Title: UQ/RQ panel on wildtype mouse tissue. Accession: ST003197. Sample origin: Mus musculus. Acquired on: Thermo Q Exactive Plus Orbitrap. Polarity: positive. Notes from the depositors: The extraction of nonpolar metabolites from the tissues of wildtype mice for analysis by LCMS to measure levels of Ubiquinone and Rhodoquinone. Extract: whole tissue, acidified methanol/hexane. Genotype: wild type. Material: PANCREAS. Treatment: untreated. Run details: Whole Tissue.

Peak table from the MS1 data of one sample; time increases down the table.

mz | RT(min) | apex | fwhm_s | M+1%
656.535 | 4.12 | 3.8e4 | 8 | -
616.465 | 4.12 | 3.5e4 | 26 | -
878.495 | 4.13 | 3.2e4 | 11 | -
752.060 | 4.13 | 2.9e4 | 3 | -
638.658 | 4.13 | 2.2e4 | 9 | 38
800.563 | 4.13 | 1.9e4 | 5 | -
674.505 | 4.15 | 2.4e4 | 13 | -
867.654 | 4.15 | 2.3e4 | 5 | -
876.666 | 4.15 | 1.7e4 | 4 | -
803.599 | 4.15 | 1.5e4 | 5 | -
906.552 | 4.16 | 4.5e4 | 8 | -
689.520 | 4.16 | 3.1e4 | 22 | -
670.518 | 4.16 | 3.1e4 | 15 | -
608.476 | 4.16 | 2.4e4 | 7 | -
694.528 | 4.16 | 2.2e4 | 7 | -
824.632 | 4.16 | 2.0e4 | 4 | -
798.538 | 4.16 | 2.0e4 | 3 | -
839.121 | 4.16 | 1.6e4 | 8 | -
868.142 | 4.16 | 1.6e4 | 10 | -
606.469 | 4.17 | 3.8e4 | 9 | -
781.084 | 4.18 | 3.7e4 | 6 | -
665.010 | 4.18 | 3.7e4 | 8 | -
638.548 | 4.19 | 2.6e4 | 5 | -
830.621 | 4.19 | 2.3e4 | 9 | -
864.656 | 4.19 | 1.6e4 | 4 | -
751.566 | 4.20 | 4.4e4 | 8 | 82
723.047 | 4.20 | 3.3e4 | 12 | -
643.524 | 4.20 | 3.1e4 | 10 | -
840.661 | 4.20 | 2.9e4 | 6 | -
626.487 | 4.20 | 2.8e4 | 6 | -
774.570 | 4.20 | 2.8e4 | 3 | -
810.105 | 4.20 | 2.6e4 | 10 | -
606.972 | 4.20 | 2.5e4 | 10 | 57
683.516 | 4.20 | 2.0e4 | 6 | -
671.519 | 4.20 | 1.8e4 | 12 | -
860.659 | 4.20 | 1.7e4 | 10 | -
608.467 | 4.20 | 1.7e4 | 3 | -
874.641 | 4.20 | 1.7e4 | 13 | -
730.408 | 4.21 | 4.0e4 | 6 | -
635.990 | 4.21 | 3.3e4 | 12 | -
823.104 | 4.21 | 3.3e4 | 10 | 89
861.499 | 4.21 | 3.2e4 | 6 | -
649.494 | 4.21 | 2.8e4 | 14 | -
629.506 | 4.21 | 2.7e4 | 8 | -
713.445 | 4.21 | 2.2e4 | 7 | -
926.685 | 4.21 | 1.8e4 | 7 | -
631.478 | 4.21 | 1.7e4 | 6 | -
679.006 | 4.21 | 1.7e4 | 9 | -
737.546 | 4.21 | 1.6e4 | 8 | -
897.727 | 4.21 | 1.6e4 | 5 | -
838.639 | 4.22 | 3.8e4 | 8 | -
694.027 | 4.22 | 3.4e4 | 10 | -
640.545 | 4.22 | 3.2e4 | 12 | -
884.698 | 4.22 | 2.3e4 | 4 | -
645.508 | 4.22 | 2.3e4 | 4 | -
715.533 | 4.22 | 2.2e4 | 4 | -
802.602 | 4.22 | 1.7e4 | 9 | -
603.545 | 4.22 | 1.7e4 | 4 | -
641.481 | 4.22 | 1.6e4 | 10 | -
601.476 | 4.23 | 3.2e4 | 19 | -
781.093 | 4.23 | 2.2e4 | 4 | -
755.558 | 4.23 | 2.2e4 | 8 | -
863.640 | 4.23 | 1.9e4 | 7 | -
882.666 | 4.23 | 1.9e4 | 10 | -
968.683 | 4.23 | 1.6e4 | 6 | -
945.687 | 4.23 | 1.6e4 | 4 | -
772.611 | 4.24 | 4.2e4 | 17 | -
607.389 | 4.24 | 4.1e4 | 3 | -
669.411 | 4.24 | 3.9e4 | 7 | -
879.285 | 4.24 | 3.4e4 | 10 | -
615.484 | 4.24 | 2.5e4 | 19 | -
654.534 | 4.24 | 2.5e4 | 4 | -
912.713 | 4.24 | 2.5e4 | 12 | -
733.553 | 4.24 | 2.4e4 | 18 | -
617.465 | 4.24 | 2.4e4 | 12 | -
757.453 | 4.24 | 2.2e4 | 3 | -
815.638 | 4.24 | 2.1e4 | 6 | -
863.625 | 4.24 | 2.0e4 | 11 | -
705.491 | 4.24 | 2.0e4 | 10 | -
952.700 | 4.24 | 1.7e4 | 11 | -
904.687 | 4.24 | 1.7e4 | 12 | -
969.688 | 4.24 | 1.6e4 | 10 | -
943.699 | 4.24 | 1.5e4 | 6 | -
880.639 | 4.25 | 3.8e4 | 9 | -
700.543 | 4.25 | 3.8e4 | 6 | -
851.626 | 4.25 | 3.5e4 | 9 | 76
657.522 | 4.25 | 2.8e4 | 6 | -
747.530 | 4.25 | 2.5e4 | 10 | -
910.691 | 4.25 | 2.4e4 | 9 | -
632.637 | 4.25 | 2.3e4 | 20 | -
819.601 | 4.25 | 2.1e4 | 17 | -
727.561 | 4.25 | 1.9e4 | 7 | -
625.559 | 4.25 | 1.6e4 | 9 | -
829.621 | 4.25 | 1.5e4 | 4 | -
794.086 | 4.26 | 4.3e4 | 12 | 31
818.473 | 4.26 | 3.3e4 | 5 | -
652.552 | 4.26 | 3.0e4 | 6 | -
923.611 | 4.26 | 1.6e4 | 9 | -
934.615 | 4.27 | 4.0e4 | 5 | -
645.516 | 4.27 | 2.9e4 | 7 | -
884.686 | 4.27 | 2.9e4 | 10 | -
701.560 | 4.27 | 2.7e4 | 14 | -
928.713 | 4.27 | 2.0e4 | 4 | -
886.683 | 4.27 | 1.9e4 | 8 | 90
685.534 | 4.27 | 1.9e4 | 7 | -
933.693 | 4.27 | 1.6e4 | 6 | -
657.514 | 4.28 | 3.4e4 | 9 | -
840.670 | 4.28 | 3.2e4 | 6 | 69
881.291 | 4.28 | 2.9e4 | 9 | -
881.643 | 4.28 | 2.5e4 | 9 | -
633.990 | 4.28 | 2.4e4 | 9 | -
741.553 | 4.28 | 2.2e4 | 10 | -
796.658 | 4.28 | 2.2e4 | 7 | -
897.736 | 4.28 | 2.2e4 | 3 | -
629.513 | 4.28 | 2.0e4 | 6 | -
892.677 | 4.28 | 2.0e4 | 7 | -
905.521 | 4.28 | 2.0e4 | 20 | -
857.672 | 4.28 | 1.9e4 | 7 | -
946.725 | 4.28 | 1.9e4 | 11 | -
880.290 | 4.28 | 1.8e4 | 6 | -
713.552 | 4.28 | 1.8e4 | 13 | -
915.704 | 4.28 | 1.8e4 | 12 | -
923.626 | 4.28 | 1.7e4 | 9 | -
846.625 | 4.28 | 1.6e4 | 10 | -
604.460 | 4.30 | 3.6e4 | 12 | -
909.692 | 4.30 | 3.5e4 | 10 | 74
824.658 | 4.30 | 2.7e4 | 7 | -
622.546 | 4.30 | 2.3e4 | 15 | -
852.116 | 4.30 | 2.0e4 | 5 | -
801.613 | 4.30 | 2.0e4 | 11 | -
650.557 | 4.30 | 2.0e4 | 10 | -
820.615 | 4.30 | 1.9e4 | 13 | -
917.697 | 4.30 | 1.7e4 | 9 | -
798.653 | 4.30 | 1.7e4 | 7 | -
651.558 | 4.30 | 1.6e4 | 9 | -
817.605 | 4.30 | 1.6e4 | 16 | -
631.528 | 4.31 | 3.7e4 | 3 | -
679.459 | 4.31 | 3.0e4 | 4 | -
630.500 | 4.31 | 1.9e4 | 17 | -
683.526 | 4.31 | 1.8e4 | 12 | -
972.728 | 4.31 | 1.5e4 | 10 | -
779.611 | 4.32 | 3.9e4 | 4 | -
617.478 | 4.32 | 1.9e4 | 2 | -
710.492 | 4.32 | 1.8e4 | 2 | -
619.405 | 4.33 | 2.8e4 | 4 | -
938.730 | 4.33 | 1.9e4 | 13 | -
618.484 | 4.33 | 1.7e4 | 6 | -
818.584 | 4.33 | 1.5e4 | 6 | -
911.716 | 4.34 | 3.5e4 | 8 | -
896.721 | 4.34 | 3.5e4 | 6 | -
721.054 | 4.34 | 3.4e4 | 10 | -
750.075 | 4.34 | 3.3e4 | 8 | -
771.595 | 4.34 | 3.2e4 | 10 | -
868.695 | 4.34 | 3.0e4 | 9 | -
692.033 | 4.34 | 2.9e4 | 10 | -
907.660 | 4.34 | 2.7e4 | 19 | -
704.527 | 4.34 | 2.5e4 | 4 | -
743.574 | 4.34 | 2.3e4 | 6 | -
842.671 | 4.34 | 2.2e4 | 8 | -
972.739 | 4.34 | 2.1e4 | 8 | -
913.731 | 4.34 | 2.0e4 | 12 | 72
967.641 | 4.34 | 1.9e4 | 7 | -
902.682 | 4.34 | 1.7e4 | 12 | -
866.680 | 4.35 | 2.7e4 | 14 | -
897.742 | 4.35 | 2.6e4 | 6 | -
628.604 | 4.35 | 2.3e4 | 14 | -
725.518 | 4.35 | 2.2e4 | 8 | -
862.500 | 4.35 | 2.2e4 | 59 | -
766.648 | 4.35 | 2.1e4 | 6 | -
715.562 | 4.35 | 1.9e4 | 8 | -
824.666 | 4.36 | 3.2e4 | 4 | -
879.592 | 4.36 | 2.6e4 | 12 | -
731.420 | 4.36 | 2.5e4 | 20 | -
883.681 | 4.36 | 2.3e4 | 6 | -
825.659 | 4.36 | 2.0e4 | 11 | 78
742.584 | 4.36 | 2.0e4 | 7 | -
967.664 | 4.36 | 1.8e4 | 4 | -
905.661 | 4.36 | 1.8e4 | 14 | -
687.561 | 4.36 | 1.7e4 | 4 | -
649.429 | 4.36 | 1.6e4 | 9 | -
893.703 | 4.37 | 3.9e4 | 5 | 88
869.711 | 4.37 | 2.8e4 | 10 | -
779.093 | 4.37 | 2.8e4 | 8 | -
703.551 | 4.37 | 2.6e4 | 4 | -
660.495 | 4.37 | 2.3e4 | 8 | -
886.697 | 4.37 | 2.0e4 | 4 | -
915.684 | 4.37 | 1.7e4 | 6 | -
793.547 | 4.37 | 1.6e4 | 3 | -
701.413 | 4.37 | 1.6e4 | 5 | -
636.562 | 4.38 | 2.5e4 | 5 | -
699.555 | 4.38 | 2.0e4 | 9 | -
638.571 | 4.39 | 3.9e4 | 18 | 46
666.599 | 4.39 | 3.2e4 | 7 | -
894.176 | 4.39 | 2.7e4 | 7 | -
917.711 | 4.39 | 2.4e4 | 9 | 71
685.555 | 4.39 | 2.0e4 | 8 | -
678.578 | 4.39 | 2.0e4 | 7 | -
767.519 | 4.39 | 1.7e4 | 9 | -
870.698 | 4.39 | 1.6e4 | 4 | -
930.710 | 4.39 | 1.5e4 | 9 | -
689.517 | 4.40 | 3.1e4 | 5 | -
834.576 | 4.40 | 2.4e4 | 4 | -
941.744 | 4.40 | 2.2e4 | 7 | -
812.659 | 4.40 | 1.8e4 | 5 | -
664.579 | 4.40 | 1.8e4 | 4 | -
673.546 | 4.40 | 1.8e4 | 4 | -
889.665 | 4.40 | 1.6e4 | 7 | -
940.752 | 4.40 | 1.6e4 | 6 | -
631.416 | 4.41 | 3.6e4 | 4 | -
641.451 | 4.41 | 2.2e4 | 3 | -
633.418 | 4.41 | 2.0e4 | 6 | -
764.662 | 4.41 | 1.9e4 | 7 | -
935.724 | 4.41 | 1.8e4 | 4 | -
833.580 | 4.41 | 1.8e4 | 8 | -
941.719 | 4.41 | 1.7e4 | 8 | -
803.610 | 4.41 | 1.7e4 | 7 | -
632.406 | 4.42 | 3.2e4 | 4 | 61
683.544 | 4.42 | 2.5e4 | 12 | -
615.577 | 4.42 | 2.5e4 | 8 | -
671.440 | 4.42 | 2.5e4 | 4 | -
630.416 | 4.42 | 2.3e4 | 3 | -
618.472 | 4.42 | 1.5e4 | 3 | -
688.515 | 4.43 | 3.1e4 | 5 | -
757.604 | 4.43 | 2.8e4 | 6 | -
922.718 | 4.43 | 2.5e4 | 5 | -
698.541 | 4.43 | 1.8e4 | 9 | 51
918.694 | 4.43 | 1.7e4 | 4 | -
727.589 | 4.43 | 1.7e4 | 5 | -
973.730 | 4.43 | 1.7e4 | 10 | -
929.723 | 4.43 | 1.6e4 | 4 | -
931.699 | 4.43 | 1.5e4 | 4 | -
794.670 | 4.44 | 2.6e4 | 7 | -
838.700 | 4.44 | 2.5e4 | 7 | -
850.709 | 4.44 | 2.4e4 | 7 | -
657.530 | 4.44 | 2.2e4 | 5 | -
891.695 | 4.44 | 1.8e4 | 4 | -
923.197 | 4.44 | 1.6e4 | 6 | -
724.632 | 4.44 | 1.6e4 | 4 | -
937.735 | 4.45 | 2.3e4 | 12 | -
839.685 | 4.45 | 1.9e4 | 6 | -
926.737 | 4.45 | 1.6e4 | 6 | -
699.404 | 4.45 | 1.5e4 | 28 | 47
796.542 | 4.46 | 2.4e4 | 17 | -
723.499 | 4.46 | 2.2e4 | 24 | -
632.645 | 4.46 | 2.1e4 | 3 | -
741.591 | 4.46 | 1.6e4 | 7 | -
896.735 | 4.47 | 4.1e4 | 7 | -
827.656 | 4.47 | 1.6e4 | 7 | -
736.657 | 4.49 | 3.6e4 | 6 | -
666.616 | 4.49 | 3.4e4 | 13 | -
664.587 | 4.49 | 2.6e4 | 2 | -
848.629 | 4.49 | 1.9e4 | 4 | -
750.657 | 4.50 | 4.5e4 | 8 | -
694.627 | 4.50 | 4.1e4 | 4 | 55
808.702 | 4.50 | 3.9e4 | 6 | -
752.662 | 4.50 | 3.2e4 | 9 | -
864.716 | 4.50 | 3.1e4 | 3 | -
884.697 | 4.50 | 3.1e4 | 27 | -
855.242 | 4.50 | 2.2e4 | 3 | -
878.732 | 4.50 | 2.1e4 | 3 | -
717.423 | 4.51 | 4.5e4 | 4 | 49
743.612 | 4.51 | 4.3e4 | 12 | -
861.627 | 4.51 | 3.9e4 | 4 | -
852.720 | 4.51 | 3.5e4 | 9 | -
838.714 | 4.51 | 3.3e4 | 6 | -
780.694 | 4.51 | 3.2e4 | 5 | -
824.670 | 4.51 | 3.2e4 | 8 | -
638.657 | 4.51 | 3.0e4 | 7 | -
827.676 | 4.51 | 2.9e4 | 5 | -
632.555 | 4.51 | 2.6e4 | 4 | -
972.755 | 4.51 | 2.6e4 | 12 | 90
996.781 | 4.51 | 2.2e4 | 6 | -
706.623 | 4.51 | 2.1e4 | 6 | -
862.617 | 4.51 | 2.0e4 | 4 | -
981.795 | 4.51 | 2.0e4 | 4 | -
739.647 | 4.51 | 1.9e4 | 5 | -
952.752 | 4.51 | 1.8e4 | 7 | -
851.568 | 4.51 | 1.5e4 | 4 | -
856.657 | 4.52 | 4.3e4 | 4 | -
885.693 | 4.52 | 4.2e4 | 22 | -
722.496 | 4.52 | 4.1e4 | 22 | -
675.597 | 4.52 | 4.1e4 | 6 | -
821.566 | 4.52 | 4.0e4 | 4 | -
818.620 | 4.52 | 4.0e4 | 3 | -
699.593 | 4.52 | 4.0e4 | 4 | -
848.760 | 4.52 | 3.9e4 | 4 | 65
717.550 | 4.52 | 3.7e4 | 7 | -
914.741 | 4.52 | 3.7e4 | 6 | -
628.508 | 4.52 | 3.7e4 | 9 | -
891.671 | 4.52 | 3.5e4 | 5 | -
964.790 | 4.52 | 3.1e4 | 2 | -
887.682 | 4.52 | 3.0e4 | 3 | -
826.686 | 4.52 | 2.9e4 | 12 | -
863.614 | 4.52 | 2.8e4 | 12 | -
724.662 | 4.52 | 2.7e4 | 7 | -
622.584 | 4.52 | 2.6e4 | 7 | 58
793.533 | 4.52 | 2.6e4 | 7 | -
828.669 | 4.52 | 2.5e4 | 7 | -
725.529 | 4.52 | 2.4e4 | 3 | -
854.714 | 4.52 | 2.3e4 | 7 | -
627.522 | 4.52 | 2.3e4 | 6 | -
987.752 | 4.52 | 2.2e4 | 4 | -
637.588 | 4.52 | 2.0e4 | 7 | -
619.431 | 4.52 | 1.8e4 | 4 | -
637.388 | 4.52 | 1.7e4 | 6 | -
990.733 | 4.52 | 1.6e4 | 4 | -
986.733 | 4.52 | 1.5e4 | 5 | -
857.672 | 4.53 | 4.4e4 | 8 | -
812.640 | 4.53 | 4.1e4 | 7 | -
935.721 | 4.53 | 4.1e4 | 5 | -
711.558 | 4.53 | 4.0e4 | 5 | -
605.546 | 4.53 | 3.9e4 | 10 | 54
766.538 | 4.53 | 3.6e4 | 5 | -
829.644 | 4.53 | 3.6e4 | 9 | -
899.757 | 4.53 | 3.5e4 | 4 | -
840.685 | 4.53 | 3.5e4 | 10 | -
853.740 | 4.53 | 3.4e4 | 4 | -
722.637 | 4.53 | 3.4e4 | 12 | -
846.737 | 4.53 | 3.3e4 | 3 | -
614.481 | 4.53 | 3.3e4 | 4 | -
931.684 | 4.53 | 3.3e4 | 6 | 61
636.559 | 4.53 | 3.3e4 | 3 | -
775.556 | 4.53 | 3.2e4 | 4 | -
839.677 | 4.53 | 3.2e4 | 6 | -
855.706 | 4.53 | 3.2e4 | 6 | -
671.572 | 4.53 | 3.0e4 | 7 | -
927.719 | 4.53 | 2.8e4 | 9 | -
877.792 | 4.53 | 2.8e4 | 3 | -
605.401 | 4.53 | 2.8e4 | 8 | -
607.573 | 4.53 | 2.7e4 | 9 | -
740.628 | 4.53 | 2.5e4 | 7 | -
748.530 | 4.53 | 2.4e4 | 7 | -
741.622 | 4.53 | 2.3e4 | 6 | -
693.455 | 4.53 | 2.1e4 | 4 | -
970.742 | 4.53 | 2.1e4 | 9 | -
901.659 | 4.53 | 2.0e4 | 3 | -
946.730 | 4.53 | 1.9e4 | 10 | -
906.775 | 4.53 | 1.8e4 | 6 | -
726.589 | 4.53 | 1.8e4 | 4 | -
620.540 | 4.53 | 1.6e4 | 9 | -
794.707 | 4.54 | 4.3e4 | 4 | -
630.634 | 4.54 | 4.2e4 | 4 | -
756.569 | 4.54 | 4.1e4 | 6 | -
652.452 | 4.54 | 4.0e4 | 2 | -
708.638 | 4.54 | 3.9e4 | 11 | 37
733.539 | 4.54 | 3.7e4 | 7 | -
957.705 | 4.54 | 3.7e4 | 5 | -
662.578 | 4.54 | 3.7e4 | 4 | -
923.779 | 4.54 | 3.4e4 | 7 | -
652.616 | 4.54 | 3.2e4 | 4 | -
678.595 | 4.54 | 3.1e4 | 13 | -
664.608 | 4.54 | 3.0e4 | 8 | -
779.560 | 4.54 | 2.9e4 | 3 | -
849.604 | 4.54 | 2.8e4 | 5 | -
657.541 | 4.54 | 2.8e4 | 6 | -
820.711 | 4.54 | 2.7e4 | 8 | -
974.748 | 4.54 | 2.5e4 | 6 | 95
751.660 | 4.54 | 2.4e4 | 9 | -
649.437 | 4.54 | 2.2e4 | 5 | -
971.763 | 4.54 | 2.1e4 | 10 | -
605.407 | 4.54 | 2.1e4 | 20 | -
930.718 | 4.54 | 2.0e4 | 6 | -
846.626 | 4.54 | 2.0e4 | 3 | -
950.786 | 4.54 | 1.8e4 | 6 | -
876.648 | 4.54 | 1.7e4 | 11 | -
676.588 | 4.54 | 1.6e4 | 4 | -
749.650 | 4.54 | 1.5e4 | 5 | -
707.506 | 4.55 | 3.9e4 | 2 | -
866.736 | 4.55 | 3.4e4 | 7 | -
953.775 | 4.56 | 2.9e4 | 6 | -
707.633 | 4.56 | 2.2e4 | 10 | -
723.655 | 4.56 | 2.0e4 | 8 | -
808.718 | 4.57 | 3.4e4 | 4 | -
952.783 | 4.57 | 3.2e4 | 4 | -
889.653 | 4.57 | 2.4e4 | 4 | -
779.686 | 4.57 | 1.6e4 | 9 | -
724.517 | 4.58 | 3.6e4 | 9 | -
650.616 | 4.58 | 2.5e4 | 12 | 53
836.743 | 4.58 | 2.5e4 | 3 | -
765.673 | 4.58 | 2.3e4 | 8 | -
648.581 | 4.58 | 2.3e4 | 4 | 61
688.517 | 4.58 | 1.9e4 | 6 | -
978.791 | 4.58 | 1.8e4 | 8 | -
793.544 | 4.58 | 1.7e4 | 3 | -
722.668 | 4.59 | 3.2e4 | 5 | -
663.589 | 4.59 | 2.7e4 | 5 | -
703.538 | 4.59 | 1.6e4 | 4 | -
845.631 | 4.59 | 1.6e4 | 3 | -
969.749 | 4.59 | 1.6e4 | 5 | -
960.775 | 4.60 | 4.4e4 | 7 | -
600.573 | 4.61 | 2.5e4 | 4 | -
790.670 | 4.61 | 1.8e4 | 6 | -
666.590 | 4.62 | 4.0e4 | 3 | -
780.693 | 4.62 | 2.3e4 | 4 | -
871.704 | 4.62 | 2.3e4 | 3 | -
750.673 | 4.62 | 2.2e4 | 3 | -
865.724 | 4.62 | 2.2e4 | 4 | -
727.609 | 4.62 | 1.9e4 | 5 | -
652.631 | 4.62 | 1.8e4 | 4 | -
689.614 | 4.62 | 1.6e4 | 5 | -
